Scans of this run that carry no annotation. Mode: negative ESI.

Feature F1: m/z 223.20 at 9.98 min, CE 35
<moz>116.31 134.10 142.26 154.02 154.68 158.30 158.85 176.47 179.11 182.23 182.98 195.31 202.42 223.26</moz>
<y>100 4 18 4 23 50 9 7 32 67 44 8 91 4</y>

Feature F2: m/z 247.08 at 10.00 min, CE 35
<moz>100.38 118.08 156.48 178.34 178.95 180.49 198.46 199.46 200.51 202.32 206.55 226.46 227.18 247.23</moz>
<y>7 11 7 35 10 43 22 9 100 7 50 76 9 12</y>

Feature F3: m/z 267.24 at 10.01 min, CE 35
<moz>116.30 140.24 150.25 162.36 164.25 178.33 182.34 198.49 202.67 206.25 216.32 222.45 226.33 246.39</moz>
<y>16 22 16 31 37 55 55 34 21 72 21 46 87 100</y>

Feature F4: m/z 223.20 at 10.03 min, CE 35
<moz>108.24 116.31 120.26 138.44 154.19 155.48 158.27 162.28 178.54 180.50 182.36 183.00 194.56 202.37</moz>
<y>12 70 13 14 27 14 64 14 44 11 100 21 27 83</y>

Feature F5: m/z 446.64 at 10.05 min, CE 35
<moz>262.49 282.45 302.45 322.35 342.56 346.42 358.44 362.51 366.41 386.46 400.70 406.40 426.38 446.42</moz>
<y>11 21 36 52 28 27 11 13 30 33 14 81 47 100</y>

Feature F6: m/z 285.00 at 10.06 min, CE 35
<moz>104.33 152.25 166.21 178.21 180.25 182.49 200.46 204.43 216.30 220.52 224.41 226.02 244.46 264.36</moz>
<y>48 44 30 30 41 29 37 51 100 32 42 37 62 92</y>

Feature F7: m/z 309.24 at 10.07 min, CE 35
<moz>176.52 192.24 204.30 208.49 218.01 220.42 224.38 228.57 240.28 242.20 244.34 248.40 268.40 288.42</moz>
<y>20 14 100 22 11 10 45 15 9 15 11 17 32 36</y>

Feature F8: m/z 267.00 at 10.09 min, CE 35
<moz>134.27 142.28 162.31 178.36 182.36 198.39 202.38 206.37 208.43 216.38 218.31 226.31 238.42 246.36</moz>
<y>18 13 26 36 20 25 49 28 14 48 16 66 32 100</y>

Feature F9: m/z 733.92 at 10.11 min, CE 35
<moz>396.36 416.40 418.43 456.31 469.48 481.43 509.46 525.71 573.47 587.73 593.60 613.66 715.59 733.68</moz>
<y>36 31 31 29 54 30 36 30 46 33 43 37 30 100</y>

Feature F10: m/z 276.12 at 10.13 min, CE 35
<moz>107.41 112.72 125.32 171.37 183.24 191.43 203.32 207.45 215.51 231.53 233.45 235.19 255.31 257.44</moz>
<y>15 46 14 25 16 19 14 33 37 21 36 29 100 24</y>

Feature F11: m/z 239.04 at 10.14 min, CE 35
<moz>103.95 132.22 154.19 154.47 170.31 174.57 175.25 178.29 194.47 196.44 198.41 210.39 218.31 222.42</moz>
<y>6 8 11 28 22 33 7 14 85 36 96 12 100 21</y>

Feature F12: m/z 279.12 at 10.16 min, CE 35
<moz>134.38 150.76 154.51 170.29 190.61 192.27 194.40 210.51 214.18 218.36 232.44 234.26 238.34 258.42</moz>
<y>19 21 22 26 58 24 32 19 44 46 93 33 83 100</y>

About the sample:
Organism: Mus musculus
Mass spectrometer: ABI Sciex 5500 QTrap
Time: embryonic day 18.5
Material: embryonic eye lens
Genotype: wild type
Method: EMS with IDA, negative mode, C18
Sample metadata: sample source: Eye lens tissue; chromatography: Reversed phase; Thermo Accucore C18 (100 x 4.6mm, 2um)
Dataset: Deficiency in glutathione peroxidase 4 (GPX4) results in abnormal lens development and newborn cataract
